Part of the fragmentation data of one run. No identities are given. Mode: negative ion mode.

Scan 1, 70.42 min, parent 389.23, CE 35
- 126.62 : 3
- 149.96 : 5
- 161.17 : 5
- 171.20 : 6
- 191.30 : 9
- 199.38 : 25
- 205.07 : 9
- 219.07 : 8
- 227.46 : 6
- 229.11 : 3
- 243.28 : 7
- 247.27 : 12
- 253.07 : 5
- 255.56 : 5
- 259.03 : 4
- 261.28 : 11
- 277.19 : 8
- 289.31 : 21
- 290.96 : 3
- 293.05 : 32
- 295.14 : 5
- 301.18 : 9
- 303.40 : 16
- 305.22 : 15
- 324.99 : 21
- 329.32 : 8
- 335.21 : 7
- 337.56 : 3
- 343.27 : 85
- 345.11 : 65
- 345.77 : 3
- 346.39 : 3
- 353.36 : 17
- 371.14 : 100
- 371.92 : 28
- 372.76 : 14

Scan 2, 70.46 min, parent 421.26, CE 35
- 159.10 : 3
- 181.14 : 9
- 196.96 : 10
- 210.93 : 12
- 219.25 : 5
- 247.26 : 4
- 276.38 : 11
- 308.16 : 9
- 318.13 : 24
- 325.38 : 100
- 339.43 : 12
- 341.42 : 9
- 353.36 : 30
- 354.33 : 16
- 357.33 : 88
- 362.18 : 6
- 363.24 : 6
- 374.96 : 66
- 376.59 : 22
- 377.32 : 32
- 377.99 : 36
- 379.72 : 30
- 395.11 : 4
- 402.72 : 84
- 403.46 : 36

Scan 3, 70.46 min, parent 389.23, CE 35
- 171.07 : 4
- 214.91 : 7
- 222.00 : 3
- 231.12 : 5
- 240.27 : 3
- 241.47 : 4
- 259.19 : 4
- 261.32 : 12
- 267.12 : 5
- 273.20 : 11
- 275.32 : 15
- 289.31 : 17
- 293.10 : 7
- 301.17 : 6
- 305.34 : 3
- 306.78 : 5
- 315.17 : 13
- 321.04 : 5
- 325.34 : 4
- 327.10 : 15
- 329.18 : 7
- 343.23 : 43
- 344.44 : 4
- 345.15 : 28
- 345.95 : 9
- 346.91 : 6
- 353.25 : 17
- 355.62 : 2
- 357.32 : 3
- 360.43 : 5
- 361.11 : 6
- 370.64 : 26
- 371.35 : 100
- 372.27 : 5
- 373.35 : 3
- 384.15 : 6

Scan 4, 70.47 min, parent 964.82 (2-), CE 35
- 644.47 : 19
- 753.03 : 74
- 777.18 : 48
- 923.88 : 33
- 946.24 : 100
- 950.46 : 40
- 967.46 : 28
- 982.36 : 27
- 1369.70 : 32
- 1453.27 : 31
- 1793.15 : 78
- 1822.04 : 67
- 1921.00 : 43

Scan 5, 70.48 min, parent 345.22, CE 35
- 115.02 : 1
- 141.17 : 1
- 197.22 : 3
- 200.84 : 1
- 231.37 : 1
- 245.08 : 2
- 249.37 : 9
- 255.19 : 3
- 265.47 : 2
- 267.39 : 1
- 270.88 : 2
- 273.11 : 3
- 278.10 : 2
- 281.03 : 2
- 283.35 : 6
- 285.22 : 2
- 300.83 : 8
- 309.25 : 31
- 311.23 : 12
- 325.01 : 2
- 327.21 : 100
- 328.09 : 4
- 329.29 : 4

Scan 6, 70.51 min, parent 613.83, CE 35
- 252.10 : 27
- 263.98 : 14
- 354.82 : 19
- 366.26 : 28
- 381.44 : 14
- 386.04 : 44
- 388.88 : 40
- 391.57 : 22
- 397.71 : 17
- 409.09 : 37
- 424.24 : 19
- 473.92 : 32
- 483.05 : 32
- 501.67 : 22
- 508.11 : 11
- 511.15 : 10
- 517.49 : 25
- 523.32 : 17
- 524.21 : 12
- 531.09 : 17
- 541.63 : 16
- 553.03 : 36
- 554.55 : 20
- 557.38 : 46
- 567.36 : 22
- 569.29 : 20
- 570.90 : 20
- 577.28 : 73
- 577.96 : 100
- 583.36 : 12
- 595.53 : 71
- 596.29 : 67
- 599.81 : 20
- 604.71 : 82
- 613.98 : 40

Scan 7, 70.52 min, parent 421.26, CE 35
- 230.90 : 8
- 266.01 : 9
- 279.18 : 7
- 282.91 : 9
- 307.08 : 10
- 327.21 : 14
- 333.38 : 8
- 339.33 : 32
- 341.43 : 22
- 349.21 : 14
- 357.45 : 96
- 361.51 : 12
- 363.17 : 5
- 373.01 : 5
- 375.27 : 100
- 376.79 : 31
- 378.15 : 30
- 384.15 : 14
- 385.30 : 31
- 386.08 : 46
- 387.01 : 7
- 389.32 : 4
- 403.22 : 83
- 403.96 : 5
- 405.39 : 6
- 406.81 : 6

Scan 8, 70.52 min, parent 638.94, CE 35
- 266.81 : 1
- 281.15 : 2
- 327.62 : 2
- 330.97 : 8
- 395.26 : 2
- 401.98 : 1
- 410.06 : 4
- 479.96 : 2
- 531.01 : 100
- 537.59 : 2
- 538.91 : 3
- 540.22 : 2
- 542.07 : 3
- 571.18 : 3
- 592.33 : 4
- 593.08 : 6
- 602.20 : 7
- 603.16 : 2
- 610.99 : 2
- 620.86 : 12
- 621.50 : 3
- 623.32 : 2
- 638.58 : 2

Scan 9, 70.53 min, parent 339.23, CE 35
- 112.77 : 1
- 167.24 : 1
- 183.08 : 25
- 184.13 : 4
- 197.05 : 5
- 221.93 : 1
- 224.97 : 3
- 243.16 : 3
- 245.09 : 3
- 251.37 : 1
- 255.18 : 1
- 262.98 : 1
- 271.22 : 1
- 274.00 : 1
- 281.76 : 1
- 295.18 : 11
- 296.34 : 1
- 303.32 : 2
- 321.25 : 100
- 322.09 : 7
- 323.41 : 3
- 339.50 : 5

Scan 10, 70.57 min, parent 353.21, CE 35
- 214.95 : 1
- 243.25 : 2
- 257.31 : 2
- 259.27 : 8
- 277.52 : 1
- 295.34 : 1
- 307.11 : 3
- 308.77 : 2
- 311.12 : 1
- 317.25 : 4
- 318.12 : 2
- 325.24 : 2
- 335.34 : 100
- 336.22 : 4
- 337.19 : 12
- 350.94 : 1

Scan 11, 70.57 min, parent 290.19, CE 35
- 244.08 : 2
- 271.26 : 10
- 272.25 : 100
- 273.21 : 2
- 274.11 : 1

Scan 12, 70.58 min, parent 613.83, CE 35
- 280.84 : 7
- 285.20 : 6
- 289.19 : 7
- 301.93 : 8
- 312.83 : 11
- 324.19 : 8
- 341.44 : 21
- 363.37 : 16
- 374.33 : 7
- 406.01 : 5
- 444.91 : 4
- 445.54 : 13
- 453.41 : 33
- 454.32 : 5
- 455.85 : 10
- 457.09 : 6
- 467.92 : 25
- 477.04 : 7
- 515.17 : 7
- 526.68 : 21
- 537.91 : 21
- 545.13 : 11
- 555.17 : 24
- 556.89 : 9
- 564.26 : 38
- 567.92 : 100
- 569.32 : 31
- 571.91 : 18
- 576.22 : 6
- 578.52 : 10
- 581.15 : 9
- 593.08 : 5
- 595.44 : 68
- 596.34 : 16
- 604.83 : 21
- 609.37 : 4

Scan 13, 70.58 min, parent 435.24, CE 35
- 158.93 : 3
- 166.93 : 7
- 191.18 : 4
- 236.80 : 5
- 253.32 : 5
- 261.12 : 3
- 277.36 : 4
- 279.35 : 6
- 305.14 : 8
- 321.10 : 3
- 335.28 : 2
- 336.78 : 2
- 343.02 : 4
- 353.38 : 14
- 365.36 : 10
- 371.28 : 5
- 388.97 : 16
- 390.01 : 20
- 391.35 : 15
- 392.14 : 4
- 399.28 : 14
- 400.17 : 89
- 417.04 : 100
- 418.15 : 7
- 419.03 : 2
- 420.17 : 9
- 421.25 : 18
- 429.06 : 4

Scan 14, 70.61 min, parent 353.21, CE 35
- 213.31 : 2
- 222.96 : 1
- 239.34 : 1
- 241.40 : 1
- 255.54 : 2
- 259.30 : 8
- 271.58 : 1
- 279.16 : 3
- 307.15 : 5
- 309.31 : 4
- 318.03 : 1
- 319.61 : 2
- 327.20 : 3
- 335.30 : 100
- 336.38 : 2
- 337.30 : 17
- 349.31 : 2

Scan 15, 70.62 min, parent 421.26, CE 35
- 195.00 : 4
- 199.07 : 12
- 251.02 : 5
- 269.85 : 9
- 285.18 : 4
- 289.96 : 4
- 325.28 : 29
- 332.95 : 4
- 339.44 : 59
- 341.35 : 6
- 349.47 : 12
- 350.08 : 6
- 357.31 : 64
- 361.34 : 10
- 363.20 : 21
- 375.18 : 27
- 376.03 : 9
- 377.42 : 13
- 378.80 : 4
- 379.66 : 7
- 384.97 : 5
- 386.09 : 17
- 389.43 : 6
- 401.14 : 9
- 403.23 : 100
- 405.94 : 9

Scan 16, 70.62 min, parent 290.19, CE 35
- 243.94 : 4
- 271.21 : 7
- 272.23 : 100
- 274.24 : 3

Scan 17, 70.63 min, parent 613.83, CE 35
- 213.20 : 8
- 357.05 : 8
- 401.49 : 14
- 425.34 : 8
- 441.24 : 25
- 480.25 : 17
- 499.32 : 24
- 521.17 : 57
- 525.54 : 24
- 539.03 : 8
- 541.21 : 22
- 554.49 : 26
- 567.40 : 100
- 568.18 : 22
- 569.00 : 43
- 571.77 : 7
- 574.97 : 20
- 577.92 : 25
- 581.40 : 15
- 585.18 : 6
- 585.81 : 35
- 590.37 : 15
- 591.96 : 8
- 595.55 : 76
- 609.63 : 5

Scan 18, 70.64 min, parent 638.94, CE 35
- 272.87 : 3
- 311.36 : 2
- 331.18 : 4
- 343.36 : 2
- 407.98 : 3
- 415.00 : 5
- 421.26 : 3
- 451.54 : 2
- 473.48 : 1
- 490.25 : 2
- 495.51 : 1
- 531.04 : 100
- 536.69 : 1
- 537.32 : 3
- 538.14 : 3
- 550.20 : 1
- 575.68 : 4
- 589.78 : 1
- 592.69 : 17
- 610.37 : 2
- 619.49 : 4
- 620.71 : 22
- 621.76 : 3
- 622.84 : 6
- 639.06 : 2

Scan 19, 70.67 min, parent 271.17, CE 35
- 92.83 : 3
- 128.91 : 1
- 209.20 : 3
- 211.18 : 5
- 222.94 : 1
- 225.25 : 16
- 227.20 : 100
- 228.87 : 2
- 235.15 : 7
- 235.77 : 1
- 243.19 : 4
- 251.30 : 2
- 253.26 : 53
- 255.21 : 48
- 256.37 : 2

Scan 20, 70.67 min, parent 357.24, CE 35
- 156.97 : 1
- 185.22 : 1
- 199.09 : 2
- 201.39 : 1
- 215.15 : 3
- 229.10 : 3
- 241.31 : 2
- 257.16 : 2
- 267.12 : 1
- 269.51 : 2
- 271.32 : 2
- 295.31 : 4
- 297.04 : 3
- 299.25 : 3
- 310.99 : 6
- 313.17 : 3
- 321.20 : 4
- 322.06 : 2
- 323.24 : 12
- 329.42 : 2
- 339.38 : 100
- 340.13 : 2
- 341.39 : 16
- 342.17 : 2

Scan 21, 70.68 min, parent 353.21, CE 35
- 183.22 : 2
- 213.21 : 1
- 229.26 : 3
- 236.97 : 1
- 243.15 : 2
- 255.31 : 2
- 257.20 : 3
- 259.26 : 10
- 267.39 : 1
- 277.45 : 1
- 283.66 : 1
- 295.15 : 2
- 309.36 : 1
- 317.12 : 5
- 323.40 : 1
- 326.52 : 2
- 335.35 : 100
- 337.30 : 12

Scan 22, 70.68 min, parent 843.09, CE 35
- 410.40 : 17
- 513.22 : 9
- 616.17 : 12
- 696.96 : 29
- 733.10 : 18
- 760.30 : 15
- 778.13 : 28
- 787.40 : 47
- 788.70 : 100
- 796.84 : 84
- 799.12 : 51
- 824.46 : 16

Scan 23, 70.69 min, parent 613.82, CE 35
- 284.17 : 15
- 285.20 : 21
- 301.37 : 13
- 325.13 : 15
- 345.02 : 18
- 374.98 : 47
- 384.40 : 11
- 412.95 : 16
- 432.87 : 21
- 477.90 : 20
- 485.30 : 27
- 489.85 : 21
- 507.53 : 6
- 516.26 : 11
- 529.02 : 19
- 545.02 : 42
- 546.09 : 28
- 551.41 : 12
- 556.84 : 10
- 567.07 : 20
- 567.92 : 100
- 569.19 : 45
- 575.14 : 22
- 595.54 : 57
- 596.58 : 14
- 599.08 : 33
- 607.26 : 9

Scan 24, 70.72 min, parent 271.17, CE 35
- 92.94 : 4
- 96.85 : 2
- 129.03 : 1
- 141.14 : 2
- 155.17 : 2
- 156.97 : 1
- 169.27 : 2
- 195.28 : 1
- 197.14 : 1
- 199.22 : 2
- 209.26 : 4
- 211.16 : 7
- 225.17 : 11
- 227.18 : 100
- 235.21 : 13
- 236.14 : 2
- 241.34 : 2
- 243.34 : 2
- 249.23 : 1
- 251.13 : 3
- 253.23 : 76
- 255.16 : 41

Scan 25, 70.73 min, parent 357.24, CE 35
- 229.20 : 2
- 255.37 : 2
- 257.36 : 3
- 269.35 : 2
- 271.26 : 4
- 283.40 : 1
- 285.11 : 3
- 286.88 : 1
- 299.21 : 3
- 311.20 : 5
- 313.19 : 8
- 314.04 : 1
- 321.31 : 8
- 322.15 : 2
- 323.34 : 6
- 339.26 : 100
- 340.66 : 4
- 341.37 : 15
- 351.37 : 2

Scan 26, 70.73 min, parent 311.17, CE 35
- 127.14 : 2
- 130.92 : 3
- 170.08 : 8
- 183.01 : 100
- 183.93 : 25
- 184.89 : 1
- 197.11 : 7
- 198.15 : 4
- 199.18 : 2
- 207.26 : 1
- 211.15 : 6
- 212.99 : 3
- 214.39 : 1
- 217.77 : 2
- 231.24 : 2
- 238.26 : 3
- 239.24 : 8
- 247.05 : 11
- 249.40 : 7
- 250.16 : 1
- 261.48 : 2
- 263.24 : 7
- 265.19 : 4
- 267.07 : 20
- 268.01 : 5
- 283.23 : 2
- 284.02 : 2
- 285.08 : 2
- 292.65 : 12
- 293.37 : 48
- 294.08 : 5
- 301.43 : 1
- 311.28 : 8

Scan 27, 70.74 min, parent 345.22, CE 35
- 158.97 : 2
- 185.23 : 2
- 213.15 : 1
- 217.15 : 1
- 225.37 : 2
- 249.25 : 5
- 255.30 : 2
- 265.40 : 5
- 267.33 : 5
- 271.21 : 3
- 281.00 : 8
- 283.24 : 5
- 291.29 : 3
- 299.20 : 3
- 300.35 : 4
- 301.11 : 4
- 307.00 : 1
- 309.40 : 16
- 311.30 : 3
- 327.23 : 100
- 337.44 : 3

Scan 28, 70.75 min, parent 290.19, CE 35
- 243.95 : 3
- 246.09 : 1
- 271.41 : 8
- 272.30 : 100
- 274.15 : 4

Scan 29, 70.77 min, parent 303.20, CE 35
- 241.36 : 1
- 259.10 : 1
- 285.26 : 100
- 287.31 : 2

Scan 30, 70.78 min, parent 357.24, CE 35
- 125.33 : 1
- 215.24 : 2
- 226.84 : 1
- 229.01 : 1
- 243.07 : 1
- 257.27 : 3
- 269.12 : 2
- 271.50 : 1
- 273.11 : 1
- 283.62 : 1
- 285.19 : 3
- 287.26 : 1
- 301.33 : 2
- 311.15 : 6
- 313.17 : 5
- 314.87 : 1
- 319.07 : 1
- 322.01 : 2
- 323.39 : 6
- 330.87 : 1
- 338.24 : 3
- 339.30 : 100
- 341.36 : 16

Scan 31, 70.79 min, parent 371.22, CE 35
- 111.10 : 1
- 175.04 : 1
- 187.09 : 2
- 198.96 : 1
- 203.06 : 2
- 261.13 : 2
- 271.22 : 1
- 273.01 : 2
- 283.01 : 3
- 301.33 : 2
- 309.39 : 2
- 313.39 : 3
- 314.99 : 2
- 325.18 : 4
- 327.11 : 5
- 335.28 : 10
- 339.25 : 2
- 343.11 : 2
- 353.27 : 100
- 355.27 : 5
- 369.00 : 1
- 371.00 : 2

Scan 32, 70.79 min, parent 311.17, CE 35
- 124.96 : 3
- 128.96 : 2
- 141.19 : 1
- 153.33 : 1
- 170.03 : 5
- 175.24 : 1
- 180.89 : 3
- 183.01 : 100
- 183.98 : 17
- 185.20 : 3
- 197.10 : 14
- 197.99 : 2
- 211.23 : 3
- 215.04 : 3
- 225.07 : 3
- 226.28 : 2
- 227.26 : 2
- 239.13 : 2
- 247.24 : 9
- 249.35 : 11
- 253.06 : 8
- 261.03 : 1
- 263.28 : 10
- 265.54 : 6
- 266.25 : 4
- 267.24 : 16
- 269.08 : 5
- 271.18 : 2
- 274.47 : 2
- 276.20 : 2
- 283.17 : 5
- 283.92 : 1
- 293.16 : 65
- 293.98 : 6
- 295.10 : 10
- 311.31 : 30

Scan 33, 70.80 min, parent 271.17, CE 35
- 76.70 : 1
- 92.81 : 5
- 177.16 : 1
- 194.07 : 1
- 197.14 : 3
- 202.89 : 2
- 207.28 : 4
- 209.30 : 4
- 211.28 : 5
- 213.06 : 2
- 225.13 : 10
- 227.13 : 100
- 228.10 : 4
- 235.22 : 6
- 236.18 : 2
- 241.21 : 2
- 243.39 : 3
- 253.15 : 63
- 255.13 : 37

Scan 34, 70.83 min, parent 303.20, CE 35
- 267.35 : 1
- 285.20 : 100
- 287.29 : 3

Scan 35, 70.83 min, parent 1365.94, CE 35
- 971.93 : 100
- 1237.70 : 55

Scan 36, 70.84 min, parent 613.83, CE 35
- 219.11 : 9
- 241.13 : 12
- 261.72 : 11
- 292.24 : 8
- 341.96 : 39
- 389.03 : 20
- 413.36 : 12
- 425.35 : 7
- 430.45 : 12
- 438.94 : 12
- 456.96 : 9
- 487.17 : 36
- 503.17 : 29
- 505.87 : 36
- 508.12 : 6
- 511.63 : 16
- 513.08 : 18
- 514.05 : 42
- 516.54 : 9
- 518.36 : 13
- 528.16 : 23
- 535.54 : 7
- 545.80 : 26
- 549.97 : 9
- 551.41 : 18
- 568.15 : 11
- 570.21 : 12
- 595.79 : 29
- 604.49 : 17
- 605.41 : 100

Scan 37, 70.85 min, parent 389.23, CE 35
- 143.18 : 2
- 155.21 : 2
- 162.87 : 4
- 177.01 : 3
- 184.95 : 4
- 188.90 : 6
- 212.93 : 3
- 215.26 : 4
- 219.10 : 4
- 229.26 : 5
- 233.03 : 3
- 247.15 : 24
- 276.14 : 2
- 281.24 : 3
- 283.23 : 4
- 288.87 : 7
- 293.02 : 12
- 295.39 : 2
- 298.06 : 4
- 299.98 : 3
- 303.51 : 3
- 309.04 : 5
- 311.30 : 3
- 315.45 : 5
- 339.20 : 10
- 343.33 : 26
- 345.05 : 22
- 346.89 : 3
- 348.94 : 3
- 353.27 : 8
- 355.55 : 5
- 357.30 : 8
- 361.38 : 3
- 371.28 : 100
- 373.17 : 4
- 374.29 : 4

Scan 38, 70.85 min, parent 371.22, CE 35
- 114.86 : 1
- 173.04 : 1
- 185.17 : 2
- 212.94 : 2
- 215.25 : 2
- 257.01 : 4
- 277.00 : 4
- 282.94 : 4
- 285.25 : 2
- 293.45 : 2
- 297.08 : 3
- 299.11 : 4
- 303.02 : 2
- 309.55 : 7
- 313.22 : 2
- 315.27 : 1
- 319.25 : 2
- 325.04 : 5
- 326.31 : 1
- 327.08 : 6
- 328.24 : 3
- 335.35 : 5
- 339.22 : 1
- 340.03 : 2
- 353.26 : 100
- 355.18 : 10

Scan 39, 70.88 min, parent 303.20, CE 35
- 285.28 : 100
- 287.24 : 3

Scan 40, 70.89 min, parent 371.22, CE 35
- 144.98 : 2
- 173.10 : 2
- 198.97 : 2
- 203.25 : 1
- 212.90 : 1
- 225.38 : 1
- 233.56 : 1
- 241.12 : 1
- 245.47 : 1
- 251.11 : 1
- 257.29 : 2
- 277.31 : 4
- 285.45 : 2
- 293.22 : 1
- 297.22 : 2
- 302.89 : 1
- 309.41 : 1
- 311.26 : 3
- 313.24 : 2
- 325.13 : 7
- 327.25 : 6
- 328.14 : 3
- 329.28 : 4
- 335.26 : 8
- 336.21 : 2
- 353.29 : 100
- 354.88 : 7
- 369.55 : 2

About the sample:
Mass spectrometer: LTQ-FT (Thermo Fisher Scientific)
Run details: a blank or control run
Title: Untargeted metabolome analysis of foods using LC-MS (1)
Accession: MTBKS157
